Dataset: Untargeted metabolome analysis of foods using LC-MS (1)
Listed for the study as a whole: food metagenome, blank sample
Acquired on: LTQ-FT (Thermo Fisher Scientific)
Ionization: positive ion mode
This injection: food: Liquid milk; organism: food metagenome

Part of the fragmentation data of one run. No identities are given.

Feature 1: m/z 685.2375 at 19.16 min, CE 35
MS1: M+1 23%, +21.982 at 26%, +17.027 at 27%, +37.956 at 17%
501.9703: 493, 513.1000: 54,
524.9260: 186, 589.4469: 955,
597.0844: 459, 641.0369: 132,
650.7780: 1000, 669.2573: 151

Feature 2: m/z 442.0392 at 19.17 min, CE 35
145.9312: 27, 336.1250: 86,
368.1569: 76, 395.9563: 1000,
403.1924: 47, 424.2151: 225

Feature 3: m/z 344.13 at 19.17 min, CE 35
145.9912: 25, 163.9671: 55,
234.1932: 54, 272.2181: 75,
274.2083: 59, 284.3430: 42,
287.3569: 20, 325.8874: 1000,
327.1794: 43

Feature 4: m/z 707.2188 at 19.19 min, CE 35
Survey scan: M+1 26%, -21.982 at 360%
365.3693: 1000, 366.2820: 760,
499.7601: 22

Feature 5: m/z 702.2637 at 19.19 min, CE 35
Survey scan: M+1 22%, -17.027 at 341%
247.9826: 1000

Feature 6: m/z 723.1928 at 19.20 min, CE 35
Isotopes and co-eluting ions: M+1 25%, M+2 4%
304.6075: 716, 380.9443: 1000

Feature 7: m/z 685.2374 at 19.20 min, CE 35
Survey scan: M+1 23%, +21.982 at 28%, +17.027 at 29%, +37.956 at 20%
212.2104: 386, 345.3698: 500,
430.1390: 272, 470.8881: 272,
489.0495: 1000, 495.1562: 615,
515.2522: 243, 517.5648: 312,
588.9908: 734, 668.6879: 415,
669.3731: 842

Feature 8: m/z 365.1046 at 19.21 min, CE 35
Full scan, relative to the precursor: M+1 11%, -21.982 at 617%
203.0744: 209, 244.9896: 30,
305.0806: 1000, 306.2449: 40,
334.8469: 33, 347.2172: 829,
358.3961: 26

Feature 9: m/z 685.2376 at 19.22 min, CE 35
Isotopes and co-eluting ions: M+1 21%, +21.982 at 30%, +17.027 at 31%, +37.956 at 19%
210.1021: 261, 343.1657: 1000,
450.4178: 126, 487.0546: 526,
491.5074: 393, 504.9930: 224,
667.2010: 405

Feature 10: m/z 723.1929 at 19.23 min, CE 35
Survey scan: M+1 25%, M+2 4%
310.6960: 270, 381.0923: 872,
381.9905: 73, 526.0355: 685,
558.2957: 1000

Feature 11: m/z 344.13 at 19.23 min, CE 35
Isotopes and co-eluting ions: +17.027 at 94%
128.0248: 20, 163.9904: 45,
209.1627: 69, 235.1140: 68,
254.1589: 94, 325.8818: 1000

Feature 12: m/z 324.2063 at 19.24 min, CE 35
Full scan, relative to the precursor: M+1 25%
212.1430: 20, 268.1535: 1000

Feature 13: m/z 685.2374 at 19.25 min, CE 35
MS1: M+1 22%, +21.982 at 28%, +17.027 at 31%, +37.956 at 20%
325.1971: 457, 343.0602: 679,
452.5106: 311, 486.1012: 649,
648.4626: 236, 666.8847: 1000

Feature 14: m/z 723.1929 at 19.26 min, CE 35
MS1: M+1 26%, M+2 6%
381.2037: 1000

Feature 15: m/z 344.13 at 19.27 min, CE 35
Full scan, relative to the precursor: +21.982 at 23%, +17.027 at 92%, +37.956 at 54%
162.9078: 45, 250.1003: 40,
283.1021: 73, 289.6876: 32,
301.2073: 39, 307.2905: 34,
325.7644: 1000, 327.1290: 56

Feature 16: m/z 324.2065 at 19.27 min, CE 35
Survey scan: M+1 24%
268.1733: 1000

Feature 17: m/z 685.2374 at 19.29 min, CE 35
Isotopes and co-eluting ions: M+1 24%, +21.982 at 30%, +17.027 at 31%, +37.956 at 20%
199.2478: 137, 487.2018: 149,
648.4369: 1000, 667.1262: 979

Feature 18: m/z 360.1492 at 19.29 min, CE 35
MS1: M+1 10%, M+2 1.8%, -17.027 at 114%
191.0813: 72, 289.7652: 84,
312.9064: 163, 321.1736: 26,
325.7527: 101, 332.1171: 93,
335.1392: 86, 344.1281: 1000,
351.9511: 108, 353.2182: 263

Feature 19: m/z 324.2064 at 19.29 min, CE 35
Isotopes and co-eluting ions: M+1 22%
212.0543: 25, 268.1180: 1000

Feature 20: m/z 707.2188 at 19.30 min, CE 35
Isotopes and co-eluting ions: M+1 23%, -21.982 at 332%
247.0265: 49, 331.0843: 30,
365.2001: 225, 367.2601: 85,
462.5549: 32, 481.1233: 128,
493.0627: 30, 510.3571: 36,
528.9938: 281, 589.4325: 78,
631.0495: 170, 648.9984: 266,
673.3926: 639, 691.1937: 1000

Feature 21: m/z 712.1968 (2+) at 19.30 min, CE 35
342.8680: 146, 361.1357: 39,
369.5209: 159, 370.2229: 144,
494.1388: 23, 541.0795: 1000,
541.9854: 77, 618.9648: 20,
646.2372: 30, 674.2062: 110,
694.0606: 22, 739.0125: 462,
904.8245: 59, 1070.0690: 67

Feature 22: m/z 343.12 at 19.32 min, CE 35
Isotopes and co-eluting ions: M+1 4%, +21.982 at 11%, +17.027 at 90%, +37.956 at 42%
162.9290: 156, 180.8271: 63,
271.0637: 42, 289.8684: 22,
306.8486: 62, 324.2640: 118,
325.0158: 1000

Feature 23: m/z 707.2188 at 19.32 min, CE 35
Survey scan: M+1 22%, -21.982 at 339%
365.1378: 1000

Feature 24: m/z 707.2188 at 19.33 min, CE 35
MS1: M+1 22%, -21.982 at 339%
282.7496: 39, 312.8160: 45,
349.1046: 111, 365.2070: 206,
367.1475: 114, 385.2728: 45,
444.4997: 28, 450.8504: 28,
511.3466: 73, 528.9836: 277,
649.3890: 180, 673.2343: 337,
690.9753: 1000, 691.5822: 38

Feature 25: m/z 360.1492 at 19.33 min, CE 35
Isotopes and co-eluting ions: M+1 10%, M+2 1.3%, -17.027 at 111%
190.9396: 35, 256.2100: 39,
273.7714: 26, 281.1293: 328,
326.0219: 106, 342.9201: 223,
343.9898: 1000, 349.0189: 59,
351.9486: 72, 353.1810: 301

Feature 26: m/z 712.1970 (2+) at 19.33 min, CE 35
343.0263: 60, 370.2421: 90,
511.7507: 52, 513.6984: 27,
519.9791: 43, 541.1888: 1000,
542.2639: 79, 618.9736: 22,
666.2673: 49, 679.5920: 44,
694.3816: 43, 739.1030: 542

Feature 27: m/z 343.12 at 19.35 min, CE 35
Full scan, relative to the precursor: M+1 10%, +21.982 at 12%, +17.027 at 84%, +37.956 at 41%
162.8842: 69, 180.9050: 36,
288.9154: 31, 306.7604: 52,
324.9129: 1000

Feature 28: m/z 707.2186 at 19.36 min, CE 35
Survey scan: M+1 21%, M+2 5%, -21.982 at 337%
365.1819: 1000

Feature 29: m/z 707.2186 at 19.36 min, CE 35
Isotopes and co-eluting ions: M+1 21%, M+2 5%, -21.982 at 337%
264.9980: 43, 331.1231: 66,
349.0950: 99, 365.2958: 182,
366.1866: 100, 367.1749: 232,
462.8854: 85, 492.9933: 195,
529.0292: 235, 631.2375: 145,
649.0690: 174, 655.0110: 54,
673.0296: 840, 691.0372: 1000

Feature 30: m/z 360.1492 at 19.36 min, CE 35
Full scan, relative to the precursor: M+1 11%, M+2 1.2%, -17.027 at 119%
164.0084: 31, 239.1353: 25,
271.0889: 38, 272.2028: 163,
277.0496: 28, 284.0313: 27,
312.8988: 54, 319.8494: 28,
325.6905: 46, 332.2963: 103,
343.8777: 1000, 349.1991: 42,
353.2401: 212

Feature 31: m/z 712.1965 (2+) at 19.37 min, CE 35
343.1685: 430, 369.6738: 499,
541.0972: 1000, 675.4910: 50,
685.3494: 298, 693.9212: 229,
739.2844: 164, 1113.3246: 90

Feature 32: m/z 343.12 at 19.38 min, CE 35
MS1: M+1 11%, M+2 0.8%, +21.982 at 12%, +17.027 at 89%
162.8702: 105, 179.9992: 26,
180.9400: 21, 259.0287: 31,
288.8054: 41, 306.8235: 24,
324.9330: 1000

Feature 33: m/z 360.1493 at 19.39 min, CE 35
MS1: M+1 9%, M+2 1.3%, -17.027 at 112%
289.0927: 32, 342.3942: 177,
343.0678: 1000

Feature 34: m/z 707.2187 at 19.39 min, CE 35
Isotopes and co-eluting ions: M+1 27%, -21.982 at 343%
365.2380: 1000

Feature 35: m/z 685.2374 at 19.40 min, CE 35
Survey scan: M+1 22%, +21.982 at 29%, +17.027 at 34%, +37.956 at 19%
224.0908: 357, 343.3740: 627,
344.1437: 228, 365.0032: 380,
375.2291: 324, 428.8621: 127,
487.8538: 315, 489.0496: 397,
506.0638: 661, 668.1719: 1000

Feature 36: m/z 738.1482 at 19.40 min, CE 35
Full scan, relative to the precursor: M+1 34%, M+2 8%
396.0143: 62, 397.2081: 71,
456.2431: 1000, 619.1611: 85,
678.3113: 96, 679.3452: 259,
719.9429: 212

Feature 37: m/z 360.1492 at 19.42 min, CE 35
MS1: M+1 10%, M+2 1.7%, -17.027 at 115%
324.7672: 59, 342.8596: 1000

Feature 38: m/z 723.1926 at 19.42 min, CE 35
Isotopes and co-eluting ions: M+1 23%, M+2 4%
381.2442: 1000

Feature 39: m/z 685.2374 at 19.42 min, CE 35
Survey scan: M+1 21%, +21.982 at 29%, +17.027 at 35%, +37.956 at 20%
325.7860: 127, 344.2968: 200,
487.1511: 128, 649.3871: 95,
667.8751: 1000

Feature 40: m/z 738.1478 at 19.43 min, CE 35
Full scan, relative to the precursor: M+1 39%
233.8828: 84, 276.1572: 110,
277.1334: 326, 336.7858: 143,
377.8542: 94, 395.9014: 55,
438.1349: 192, 456.1284: 1000,
557.8554: 82, 622.4204: 45,
648.3370: 326, 678.5568: 147,
702.0372: 78, 719.7602: 91

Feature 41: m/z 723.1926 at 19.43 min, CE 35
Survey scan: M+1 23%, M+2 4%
563.0295: 1000, 707.3747: 854

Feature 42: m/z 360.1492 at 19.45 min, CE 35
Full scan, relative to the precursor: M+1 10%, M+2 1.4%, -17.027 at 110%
324.9327: 275, 343.0558: 1000

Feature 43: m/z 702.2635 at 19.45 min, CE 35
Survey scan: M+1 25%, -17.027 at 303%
582.1212: 1000

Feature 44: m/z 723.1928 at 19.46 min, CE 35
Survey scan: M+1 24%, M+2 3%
256.1734: 274, 372.1362: 219,
381.2325: 1000, 465.9026: 214

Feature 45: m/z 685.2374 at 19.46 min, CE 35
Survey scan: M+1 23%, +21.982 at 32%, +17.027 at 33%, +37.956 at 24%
289.2658: 377, 326.2077: 827,
344.6762: 218, 493.8502: 259,
505.0563: 312, 639.9982: 1000,
667.9928: 886

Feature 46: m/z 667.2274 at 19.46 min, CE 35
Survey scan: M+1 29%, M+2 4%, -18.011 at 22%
324.9785: 256, 330.8680: 149,
343.0241: 237, 486.5804: 584,
504.7086: 37, 505.4501: 125,
589.2991: 376, 603.0322: 140,
648.9235: 1000

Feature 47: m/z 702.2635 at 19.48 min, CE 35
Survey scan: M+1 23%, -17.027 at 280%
208.3693: 1000, 408.1597: 119

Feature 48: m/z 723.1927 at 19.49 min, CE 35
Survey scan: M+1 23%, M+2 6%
336.3686: 1000, 380.9209: 883,
492.0798: 499, 513.6716: 210

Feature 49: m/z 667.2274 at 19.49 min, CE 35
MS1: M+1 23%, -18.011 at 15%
289.1718: 191, 324.9322: 92,
343.0314: 69, 487.1028: 75,
504.8521: 610, 569.2390: 287,
649.1425: 1000, 650.2075: 165

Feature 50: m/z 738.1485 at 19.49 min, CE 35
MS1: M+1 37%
276.9871: 94, 293.8663: 230,
337.0300: 61, 378.0339: 44,
396.0612: 71, 438.2322: 76,
456.2117: 1000, 492.0073: 52,
558.0592: 114, 567.1058: 55,
617.2701: 68, 619.0732: 278,
678.9911: 298, 720.1134: 295

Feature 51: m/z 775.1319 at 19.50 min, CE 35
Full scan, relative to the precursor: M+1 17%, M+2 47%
537.4409: 96, 604.0295: 531,
678.9443: 96, 737.6268: 63,
739.1392: 1000

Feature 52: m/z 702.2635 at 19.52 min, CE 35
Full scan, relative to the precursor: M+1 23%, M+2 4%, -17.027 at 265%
326.0201: 1000

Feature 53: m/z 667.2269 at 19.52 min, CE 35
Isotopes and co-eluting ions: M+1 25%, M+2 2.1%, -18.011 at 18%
325.0191: 237, 343.1241: 75,
486.2921: 146, 487.0361: 161,
534.1030: 90, 648.9123: 1000

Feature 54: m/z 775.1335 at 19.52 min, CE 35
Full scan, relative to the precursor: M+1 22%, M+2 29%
546.7725: 33, 619.1076: 71,
739.1192: 1000

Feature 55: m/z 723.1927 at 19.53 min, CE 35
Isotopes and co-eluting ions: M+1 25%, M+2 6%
210.3490: 1000, 659.3080: 384

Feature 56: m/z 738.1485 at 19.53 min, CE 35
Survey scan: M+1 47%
396.0355: 107, 396.8393: 94,
415.2974: 58, 457.0827: 298,
499.0923: 159, 510.9984: 76,
517.0274: 33, 538.3395: 149,
568.2706: 122, 577.2352: 65,
619.1779: 1000, 649.0219: 32,
678.9435: 220, 703.3508: 81

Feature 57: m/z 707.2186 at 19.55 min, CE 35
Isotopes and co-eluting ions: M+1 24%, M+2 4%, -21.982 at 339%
278.9063: 52, 365.2008: 400,
366.2820: 1000

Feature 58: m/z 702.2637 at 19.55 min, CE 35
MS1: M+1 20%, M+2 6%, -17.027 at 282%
224.8633: 685, 612.7656: 1000

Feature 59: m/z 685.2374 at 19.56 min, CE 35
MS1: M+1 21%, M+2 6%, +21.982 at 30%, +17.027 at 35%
255.3635: 538, 506.9301: 1000,
589.3436: 562

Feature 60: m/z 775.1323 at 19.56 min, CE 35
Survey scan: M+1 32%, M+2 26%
433.1687: 51, 583.1310: 48,
739.1570: 1000

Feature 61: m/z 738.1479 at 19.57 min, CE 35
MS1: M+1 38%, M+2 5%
327.6552: 118, 337.0878: 83,
397.0062: 169, 456.2481: 85,
457.1777: 223, 486.8623: 94,
528.9952: 85, 558.7574: 197,
577.0789: 73, 601.2432: 63,
619.1039: 1000, 641.8610: 73,
679.3906: 87, 720.6448: 73

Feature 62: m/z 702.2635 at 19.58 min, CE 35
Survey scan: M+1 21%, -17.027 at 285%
284.1995: 586, 512.3704: 355,
666.8242: 1000, 685.9672: 764

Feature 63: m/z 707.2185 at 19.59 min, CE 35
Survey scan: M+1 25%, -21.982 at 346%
365.1549: 1000, 366.1374: 924

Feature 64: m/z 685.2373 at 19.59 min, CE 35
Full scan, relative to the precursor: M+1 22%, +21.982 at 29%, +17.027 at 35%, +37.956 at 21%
343.1759: 521, 345.2415: 849,
451.0350: 169, 493.0645: 271,
588.7099: 1000, 589.3784: 518,
653.2327: 457

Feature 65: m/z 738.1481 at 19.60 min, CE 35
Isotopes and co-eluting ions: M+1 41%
397.0044: 128, 456.2060: 238,
457.1450: 473, 498.7797: 56,
511.0560: 33, 529.2073: 56,
570.1757: 36, 577.0271: 208,
618.9736: 1000, 619.9290: 99,
678.8423: 59, 680.1711: 44,
703.2527: 116, 721.0768: 58

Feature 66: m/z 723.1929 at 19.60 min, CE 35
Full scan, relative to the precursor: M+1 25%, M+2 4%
263.2283: 522, 553.3143: 980,
563.2078: 1000

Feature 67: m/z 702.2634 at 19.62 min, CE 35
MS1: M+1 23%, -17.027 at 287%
195.8229: 168, 467.1197: 1000,
685.1944: 325

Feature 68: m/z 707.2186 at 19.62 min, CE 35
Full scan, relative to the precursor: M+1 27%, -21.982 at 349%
365.1512: 1000, 366.2359: 718,
670.3953: 22

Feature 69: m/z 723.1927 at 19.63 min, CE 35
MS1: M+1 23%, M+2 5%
381.7627: 501, 502.1013: 287,
552.6727: 1000

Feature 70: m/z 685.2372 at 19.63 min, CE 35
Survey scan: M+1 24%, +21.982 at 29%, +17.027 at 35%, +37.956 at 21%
357.0426: 1000, 568.3826: 226,
589.0211: 590, 669.3221: 181

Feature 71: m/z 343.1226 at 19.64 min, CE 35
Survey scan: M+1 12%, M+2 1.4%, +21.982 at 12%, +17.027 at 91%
162.7755: 307, 289.8938: 109,
325.2359: 578, 326.0023: 1000

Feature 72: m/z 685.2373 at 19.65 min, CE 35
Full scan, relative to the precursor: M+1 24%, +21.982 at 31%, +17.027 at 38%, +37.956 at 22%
324.8984: 314, 342.9765: 509,
430.2737: 123, 486.8823: 115,
492.9353: 69, 505.1891: 46,
510.1105: 128, 589.3890: 164,
641.1920: 139, 648.9935: 448,
666.6571: 1000

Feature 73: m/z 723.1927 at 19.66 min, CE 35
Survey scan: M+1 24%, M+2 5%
381.1572: 650, 382.2983: 323,
407.3870: 1000, 535.4473: 710

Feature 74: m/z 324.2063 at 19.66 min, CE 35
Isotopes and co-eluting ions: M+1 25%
212.1211: 27, 268.1551: 1000

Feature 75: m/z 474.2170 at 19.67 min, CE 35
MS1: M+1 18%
144.9264: 60, 162.9547: 251,
180.9280: 78, 306.8745: 49,
323.7788: 83, 324.8357: 1000,
340.2904: 31, 342.8618: 756,
456.2808: 22

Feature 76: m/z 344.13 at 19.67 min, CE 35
162.9484: 30, 163.9972: 45,
228.0359: 41, 236.2489: 61,
243.7955: 32, 284.1060: 25,
289.8379: 32, 300.2285: 60,
307.8265: 24, 325.8870: 1000,
334.1938: 26

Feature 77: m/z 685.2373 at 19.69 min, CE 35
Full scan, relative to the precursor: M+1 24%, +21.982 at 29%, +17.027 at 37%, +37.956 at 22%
324.7781: 222, 342.8930: 1000,
430.4439: 34, 504.8228: 333,
593.3136: 27, 649.0804: 328,
666.5703: 371, 667.2094: 159

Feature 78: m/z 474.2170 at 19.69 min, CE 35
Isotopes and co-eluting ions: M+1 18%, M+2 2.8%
145.0195: 80, 162.8192: 318,
288.8143: 57, 306.0369: 31,
306.8342: 66, 324.8664: 1000,
342.3368: 25, 342.9930: 640,
456.2513: 50

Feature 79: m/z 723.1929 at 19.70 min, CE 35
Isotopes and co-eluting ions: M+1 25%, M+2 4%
224.5252: 913, 381.1587: 343,
426.0865: 1000

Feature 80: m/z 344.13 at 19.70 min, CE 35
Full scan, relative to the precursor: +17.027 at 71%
163.8828: 47, 180.9003: 96,
199.8676: 20, 267.0722: 21,
325.8912: 1000, 326.9899: 51

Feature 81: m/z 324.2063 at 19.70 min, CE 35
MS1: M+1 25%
212.1131: 45, 268.1333: 1000

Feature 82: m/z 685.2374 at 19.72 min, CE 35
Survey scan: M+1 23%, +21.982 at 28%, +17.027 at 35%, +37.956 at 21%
342.8477: 1000, 666.7792: 194

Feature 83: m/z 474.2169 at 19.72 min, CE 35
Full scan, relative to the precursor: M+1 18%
144.9000: 49, 162.8482: 307,
180.8976: 59, 270.8908: 41,
289.0032: 36, 306.8986: 58,
324.2008: 98, 324.9958: 1000,
342.9074: 525, 456.0837: 45

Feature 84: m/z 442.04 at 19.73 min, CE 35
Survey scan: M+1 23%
234.1750: 32, 335.6938: 25,
344.0863: 33, 395.2745: 89,
396.0255: 1000

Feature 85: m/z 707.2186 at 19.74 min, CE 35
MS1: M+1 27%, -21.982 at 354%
331.2545: 78, 365.2290: 47,
366.2061: 45, 367.1739: 128,
463.0274: 104, 469.1589: 43,
493.1229: 106, 510.9277: 96,
529.0550: 457, 547.1305: 139,
649.1271: 101, 654.9653: 140,
673.2432: 410, 691.0192: 1000

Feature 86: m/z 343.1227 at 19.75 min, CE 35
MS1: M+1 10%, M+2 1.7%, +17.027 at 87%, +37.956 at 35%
162.9729: 162, 258.9959: 22,
288.8444: 51, 302.2213: 27,
324.2588: 152, 325.0341: 1000

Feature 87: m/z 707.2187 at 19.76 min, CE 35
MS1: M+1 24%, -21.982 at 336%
365.1921: 1000

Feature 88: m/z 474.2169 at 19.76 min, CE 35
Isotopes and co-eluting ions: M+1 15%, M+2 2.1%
145.8770: 37, 162.9678: 241,
181.0961: 76, 271.1146: 100,
289.3071: 41, 308.3084: 51,
324.8118: 761, 325.9058: 1000,
342.8884: 260, 343.9327: 587,
434.3357: 38, 443.4074: 66,
452.4613: 81, 457.5564: 44

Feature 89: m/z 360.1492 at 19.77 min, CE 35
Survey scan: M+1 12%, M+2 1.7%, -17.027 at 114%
173.1013: 53, 215.2387: 89,
227.1903: 26, 271.0197: 31,
281.2476: 109, 284.9088: 25,
315.1652: 79, 326.1375: 54,
343.1565: 104, 343.9904: 1000,
353.0800: 169

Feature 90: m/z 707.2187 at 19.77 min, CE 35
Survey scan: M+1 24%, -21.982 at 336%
349.1416: 106, 365.3022: 160,
366.4293: 105, 367.1430: 177,
444.8188: 75, 492.9297: 136,
511.1076: 333, 529.0180: 265,
546.9803: 95, 631.0911: 158,
648.9135: 124, 649.5595: 81,
673.1477: 453, 691.1944: 1000

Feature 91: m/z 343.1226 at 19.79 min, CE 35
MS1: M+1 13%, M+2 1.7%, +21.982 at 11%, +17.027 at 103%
324.8474: 1000, 326.0221: 21
